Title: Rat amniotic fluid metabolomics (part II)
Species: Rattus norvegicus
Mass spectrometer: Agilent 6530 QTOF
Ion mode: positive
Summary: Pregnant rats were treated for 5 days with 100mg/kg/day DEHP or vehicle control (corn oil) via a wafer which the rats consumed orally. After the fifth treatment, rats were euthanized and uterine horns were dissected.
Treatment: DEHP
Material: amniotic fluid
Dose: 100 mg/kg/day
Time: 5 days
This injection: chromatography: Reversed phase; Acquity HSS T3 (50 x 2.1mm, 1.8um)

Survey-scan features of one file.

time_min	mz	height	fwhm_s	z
15.80	353.099	4.6e3	5	-
15.80	161.117	4.4e3	5	-
15.80	97.102	2.8e3	5	-
15.80	363.054	2.5e3	5	1
15.80	247.131	2.4e3	7	1
15.80	388.109	6.7e3	5	1
15.80	394.072	4.7e3	5	1
15.80	328.109	3.4e3	4	2
15.80	655.206	2.8e3	4	1
15.80	404.078	2.3e3	5	-
15.80	639.241	2.1e3	3	-
15.81	125.096	3.4e3	5	-
15.81	309.135	2.6e3	5	1
15.84	132.003	4.7e3	679	-
15.84	140.989	2.7e3	3	-
15.85	282.143	2.3e3	4	-
15.85	141.573	1.9e3	6	-
15.86	186.987	3.4e3	6	-
15.86	162.086	2.2e3	5	2
15.89	223.133	4.9e3	6	-
15.89	140.962	2.1e3	6	-
15.90	245.115	1.0e4	5	1
15.90	140.992	2.9e3	4	-
15.92	97.970	5.4e3	530	-
15.92	145.957	3.0e3	8	-
15.96	136.042	1.9e3	15	-
15.97	225.147	2.7e3	11	-
15.98	223.121	5.8e3	9	-
15.98	247.131	4.6e3	6	1
15.98	186.990	3.3e3	14	-
15.98	237.148	2.0e3	14	-
15.99	245.100	8.7e3	8	-
16.00	168.985	3.9e3	64	-
16.00	140.988	2.8e3	6	-
16.02	168.017	2.1e3	18	-
16.04	140.993	3.2e3	8	-
16.04	140.962	2.0e3	6	-
16.08	265.177	2.5e3	5	-
16.08	255.158	2.0e3	14	-
16.09	129.028	2.4e3	10	-
16.10	151.037	2.3e3	15	-
16.10	173.977	2.1e3	33	-
16.13	266.153	3.1e3	6	-
16.13	140.962	2.0e3	6	-
16.15	149.005	1.9e3	66	-
16.16	477.366	3.0e3	5	1
16.17	161.097	7.7e3	6	2
16.17	268.189	6.2e3	6	1
16.17	312.149	6.0e3	6	-
16.17	133.576	2.7e3	6	-
16.17	139.969	2.3e3	13	-
16.17	298.180	2.2e3	4	-
16.17	140.583	2.0e3	6	-
16.17	175.148	1.9e3	5	-
16.18	140.988	2.9e3	5	-
16.18	139.966	2.8e3	18	-
16.19	211.168	2.5e3	3	-
16.19	193.158	2.4e3	6	-
16.20	183.081	2.7e3	7	-
16.20	170.989	1.9e3	3	-
16.26	140.993	3.1e3	12	-
16.29	168.016	2.1e3	72	-
16.30	143.995	6.7e3	160	-
16.35	140.989	3.1e3	8	-
16.35	249.183	2.2e3	2	-
16.35	129.028	2.4e3	9	-
16.37	269.131	2.8e3	4	1
16.39	136.041	2.0e3	13	-
16.40	143.032	2.7e3	101	-
16.40	200.025	2.7e3	50	-
16.41	140.994	3.0e3	4	-
16.41	140.962	2.0e3	4	-
16.45	129.024	2.6e3	7	-
16.50	409.164	8.4e3	5	1
16.52	96.962	4.4e3	595	-
16.56	173.976	2.2e3	31	-
16.57	271.090	2.6e3	6	-
16.58	224.098	4.7e3	5	-
16.58	156.990	2.0e3	6	-
16.59	269.131	3.1e3	4	-
16.61	194.118	3.8e3	81	-
16.62	329.137	5.6e3	5	1
16.66	140.962	2.1e3	6	-
16.69	140.994	2.9e3	6	-
16.71	343.154	3.9e3	5	1
16.71	139.968	2.6e3	63	-
16.74	156.994	1.9e3	8	-
16.75	257.116	8.0e3	7	1
16.75	235.138	3.1e3	3	-
16.76	299.162	2.6e3	5	-
16.76	156.990	2.2e3	35	-
16.78	299.165	2.2e3	4	-
16.86	151.036	2.8e3	69	-
16.86	140.989	3.3e3	14	-
16.88	246.153	9.3e3	7	1
16.89	143.029	2.4e3	4	-
16.91	223.166	2.1e3	7	-
16.92	245.151	4.9e3	5	-
16.94	350.987	2.7e3	8	-
16.95	348.988	3.0e3	7	-
16.96	348.992	2.8e3	5	-
17.00	257.168	2.3e3	5	-
17.01	144.984	3.3e3	220	-
17.02	136.041	2.0e3	18	-
17.03	391.209	2.3e3	6	-
17.04	143.032	2.6e3	82	-
17.05	273.110	9.9e3	5	1
17.06	251.131	2.7e3	3	-
17.06	259.095	4.0e3	5	1
17.07	123.004	5.1e3	547	-
17.08	140.994	3.1e3	4	-
17.11	129.027	2.9e3	49	-
17.11	182.985	9.4e3	741	-
17.11	331.152	4.0e3	5	1
17.13	173.974	1.9e3	40	-
17.15	206.154	4.8e3	5	-
17.16	228.136	7.7e3	5	-
17.16	302.269	2.7e3	6	-
17.18	371.184	3.0e3	5	1
17.21	142.968	5.6e3	142	-
17.23	140.962	2.4e3	5	-
17.24	140.993	3.8e3	24	-
17.24	275.162	2.6e3	5	-
17.28	826.077	4.0e3	6	3
17.30	271.167	3.3e3	6	1
17.31	282.205	3.5e3	6	-
17.32	230.248	7.9e3	5	1
17.32	282.203	3.0e3	8	-
17.33	195.584	5.3e3	6	2
17.33	258.242	2.0e3	4	-
17.34	376.259	2.9e3	6	1
17.37	196.102	1.9e3	3	-
17.38	195.103	1.1e4	6	-
17.38	158.053	3.5e3	7	2
17.39	149.060	2.4e3	7	-
17.41	129.026	3.2e3	31	-
17.41	151.037	2.1e3	10	-
17.42	277.180	3.4e3	5	-
17.44	227.165	3.1e3	5	-
17.44	311.118	2.4e3	5	-
17.45	249.149	6.2e3	6	-
17.46	153.574	6.6e3	5	2
17.46	274.276	3.0e3	6	-
17.46	209.151	2.2e3	5	-
17.46	290.270	1.1e4	5	1
17.46	140.962	2.2e3	7	-
17.47	168.016	2.3e3	44	-
17.48	255.160	2.5e3	10	-
17.49	156.991	2.2e3	27	-
17.52	140.989	3.0e3	2	-
17.53	136.042	2.0e3	8	-
17.56	172.170	6.9e3	5	1
17.56	345.133	3.1e3	5	-
17.58	139.967	2.7e3	30	-
17.60	296.220	3.8e3	6	-
17.60	209.152	2.1e3	5	-
17.60	249.180	2.0e3	7	1
17.61	264.193	2.4e3	6	-
17.61	151.035	2.3e3	10	-
17.63	140.993	3.6e3	8	-
17.64	373.236	2.0e3	5	-
17.65	140.962	2.4e3	7	-
17.67	170.991	2.1e3	32	-
17.69	295.192	8.2e3	5	-
17.69	317.173	5.7e3	5	1
17.70	273.183	4.9e3	5	1
17.70	237.149	3.3e3	4	-
17.70	279.100	3.1e3	5	-
17.70	187.586	2.8e3	4	-
17.71	269.173	6.0e3	8	1
17.71	136.041	2.0e3	23	-
17.72	230.248	6.9e3	6	1
17.76	140.961	2.3e3	4	-
17.76	140.993	3.9e3	4	-
17.76	156.990	2.3e3	17	-
17.80	173.975	2.1e3	27	-
17.81	207.138	2.0e3	5	-
17.85	221.152	2.0e3	8	-
17.86	140.994	3.7e3	7	-
17.89	581.301	2.4e3	5	1
17.89	143.033	2.2e3	7	-
17.90	519.330	1.1e4	5	1
17.90	409.259	4.4e3	5	1
17.90	479.338	3.4e3	5	1
17.90	706.207	1.9e3	36	-
17.95	245.117	6.0e3	6	1
17.96	280.189	5.1e3	4	-
17.98	139.971	1.9e3	5	-
18.00	111.117	1.9e3	5	-
18.01	168.026	2.7e3	3	-
18.01	129.126	2.3e3	5	-
18.02	660.166	4.0e3	23	1
18.02	140.994	3.7e3	7	-
18.02	140.962	2.9e3	7	-
18.02	118.086	2.0e3	66	-
18.06	291.193	2.7e3	8	-
18.06	156.992	2.3e3	41	-
18.08	139.968	2.3e3	25	-
18.09	194.118	3.4e3	134	-
18.09	143.031	2.5e3	80	-
18.10	168.016	2.4e3	6	-
18.16	144.983	2.5e3	7	-
18.17	111.117	4.1e3	4	1
18.17	151.037	2.4e3	51	-
18.17	148.581	2.2e3	5	-
18.18	199.168	3.9e3	5	-
18.18	197.552	3.1e3	4	-
18.18	140.962	2.5e3	8	-
18.19	301.134	3.0e3	4	-
18.19	399.076	1.9e3	4	-
18.20	315.128	2.7e3	6	-
18.21	149.060	9.7e3	5	-
18.22	289.140	2.0e3	3	-
18.23	519.330	4.1e3	5	1
18.23	200.025	2.8e3	112	-
18.23	222.960	2.1e3	95	-
18.23	497.345	1.9e3	5	1
18.25	275.162	4.3e3	5	1
18.25	253.178	2.5e3	4	-
18.26	144.982	2.6e3	3	-
18.27	646.187	3.7e3	7	1
18.29	348.079	6.5e3	6	2
18.30	327.567	2.2e3	7	2
18.31	700.130	4.1e3	5	1
18.31	674.136	2.6e3	5	1
18.32	140.994	4.2e3	14	-
18.34	140.962	2.6e3	6	-
18.34	337.207	2.6e3	5	-
18.35	170.991	1.9e3	8	-
18.37	273.113	5.1e3	4	1
18.38	633.256	9.5e3	5	1
18.38	140.068	2.5e3	135	-
18.39	285.106	6.5e3	5	1
18.39	269.132	4.3e3	9	1
18.39	243.093	3.8e3	5	-
18.39	284.119	3.1e3	5	-
18.39	279.142	2.8e3	5	-
18.39	254.085	2.6e3	5	-
18.39	297.115	2.1e3	5	-
18.40	197.086	3.0e3	7	-
18.40	144.984	3.0e3	10	-
18.40	295.113	2.1e3	5	-
18.46	437.195	4.7e3	4	1
18.46	291.114	3.3e3	9	1
18.47	139.971	2.2e3	8	-
18.47	239.162	2.1e3	30	-
18.47	140.068	2.1e3	8	-
18.48	140.989	3.6e3	5	-
18.49	251.160	2.1e3	12	-
18.50	214.918	2.9e3	158	-
18.51	273.145	4.6e3	4	-
18.51	140.994	4.2e3	7	-
18.51	235.167	2.0e3	10	1
18.51	142.032	2.7e3	4	-
18.58	290.211	3.9e3	4	-
18.59	173.976	2.1e3	31	-
18.62	519.330	2.6e3	5	1
18.63	156.989	2.1e3	8	-
18.64	221.152	2.3e3	8	-
18.65	419.243	5.5e3	4	1
18.68	311.215	2.2e3	6	-
18.69	304.301	4.1e3	7	-
18.71	228.195	4.6e3	6	1
18.73	241.177	2.1e3	6	-
18.75	136.044	1.9e3	34	-
18.76	156.992	2.3e3	18	-
18.76	220.168	5.4e3	6	-
18.76	113.964	5.1e3	529	-
18.77	220.167	4.9e3	6	-
18.77	198.185	4.3e3	5	-
18.78	315.157	2.7e3	7	-
18.79	139.969	2.1e3	10	-
18.80	351.186	3.9e3	4	-
18.84	351.245	2.7e3	4	1
18.85	333.241	5.7e3	5	1
18.85	435.211	2.2e3	6	-
18.86	311.230	3.3e3	6	1
18.86	174.105	2.2e3	5	-
18.86	223.206	9.3e3	5	1
18.86	135.117	6.0e3	4	1
18.86	256.227	4.3e3	5	1
18.86	153.127	4.2e3	5	1
18.86	265.163	2.7e3	4	-
18.86	139.967	2.4e3	4	-
18.87	311.154	1.1e4	5	1
18.87	310.236	1.1e4	7	-
18.87	209.190	1.1e4	5	1
18.87	191.179	1.0e4	5	1
18.87	144.586	1.0e4	5	-
18.87	278.209	7.0e3	7	1
18.87	153.591	5.5e3	4	2
18.87	145.086	2.0e3	6	-
18.91	140.068	2.2e3	48	-
18.91	252.128	3.0e3	8	-
18.93	461.327	2.6e3	4	1
18.94	479.338	8.0e3	4	1
18.95	581.299	7.0e3	4	1
18.95	241.178	2.2e3	5	-
18.96	315.156	2.4e3	6	1
18.97	265.179	4.7e3	7	1
19.01	140.992	4.9e3	33	-
19.01	156.989	2.3e3	9	-
19.03	347.184	1.9e3	8	1
19.06	630.193	3.3e3	6	1
19.07	243.134	3.5e3	8	-
19.07	503.334	2.1e3	4	1
19.07	343.296	7.3e3	5	1
19.07	365.278	4.2e3	4	-
19.07	139.969	2.2e3	5	-
19.08	365.276	4.6e3	4	-
19.09	786.221	2.0e3	11	-
19.10	785.825	1.9e3	12	-
19.12	191.180	1.1e4	5	1
19.12	209.190	1.0e4	5	1
19.12	311.155	9.7e3	5	1
19.12	144.586	9.7e3	5	1
19.12	223.205	9.2e3	4	1
19.12	135.117	5.7e3	5	-
19.12	153.127	5.6e3	4	1
19.12	153.591	4.9e3	5	2
19.12	265.167	3.9e3	4	-
19.12	174.105	2.5e3	5	2
19.12	786.023	2.2e3	12	-
19.13	121.097	1.9e3	3	-
19.14	139.972	2.0e3	10	-
19.18	253.175	2.1e3	14	-
19.18	173.973	1.9e3	19	-
19.19	743.399	2.4e3	17	-
19.20	143.029	2.4e3	8	-
19.21	233.188	3.5e3	5	-
19.22	139.968	2.4e3	14	-
19.22	743.232	2.7e3	20	-
19.24	299.163	7.7e3	5	1
19.25	143.031	2.8e3	42	-
19.25	156.989	2.6e3	14	-
19.28	133.974	2.1e3	23	-
19.31	273.183	7.6e3	8	1
19.31	214.918	3.1e3	77	-
19.31	139.972	2.1e3	6	-
19.36	293.208	2.4e3	4	-
19.37	140.962	2.7e3	15	-
19.38	309.207	7.0e3	5	1
19.39	235.167	2.6e3	7	-
19.39	194.593	2.4e3	4	-
19.42	140.993	5.3e3	41	-
19.44	512.336	3.4e3	6	-
19.44	275.646	3.0e3	4	-
19.45	923.012	1.9e3	433	-
19.46	200.025	2.8e3	120	-
19.47	726.392	2.0e3	6	-
19.47	726.782	4.4e3	5	-
19.47	726.589	3.9e3	7	1
19.47	727.185	2.9e3	6	-
19.47	156.990	2.4e3	31	-
19.48	726.987	3.4e3	6	-
19.52	319.225	2.0e3	30	-
19.53	251.199	6.3e3	5	1
19.53	142.971	4.9e3	16	-
19.54	267.192	3.2e3	15	-
19.55	606.332	9.3e3	5	1
19.55	289.178	4.5e3	5	-
19.55	597.329	2.3e3	6	-
19.55	351.246	1.9e3	4	-
19.56	983.680	2.2e3	3	1
19.57	384.216	2.1e3	6	-
19.58	293.207	2.1e3	4	-
19.59	325.204	2.0e3	5	-
19.60	583.258	2.7e3	7	1
19.60	139.972	2.2e3	32	-
19.62	194.594	2.7e3	5	-
19.62	332.332	2.4e3	6	-
19.62	393.157	3.3e3	5	1
19.62	332.328	2.1e3	6	-
19.63	185.589	4.0e3	5	2
19.63	277.182	3.1e3	4	-
19.63	393.162	2.7e3	6	1
19.63	178.581	2.5e3	5	-
19.66	501.320	3.9e3	4	1
19.66	479.337	3.4e3	5	1
19.70	325.201	2.7e3	4	-
19.71	221.150	2.0e3	7	-
19.72	178.094	5.0e3	4	-
19.72	178.091	6.1e3	6	-
19.73	258.279	3.7e3	5	1
19.73	349.061	3.7e3	4	1
19.78	142.971	4.5e3	5	-
19.78	253.177	2.5e3	5	1
19.80	325.202	3.5e3	4	1
19.81	151.036	2.8e3	201	-
19.82	363.151	4.2e3	4	-
19.82	389.268	2.4e3	6	1
19.83	179.588	1.1e4	5	2
19.83	358.171	4.1e3	4	-
19.83	317.146	3.1e3	5	-
19.83	168.016	2.8e3	170	-
19.83	296.221	2.4e3	6	-
19.84	159.072	2.1e3	6	-
19.84	57.070	1.9e3	7	-
19.85	311.134	2.0e3	4	-
19.87	299.123	3.7e3	5	1
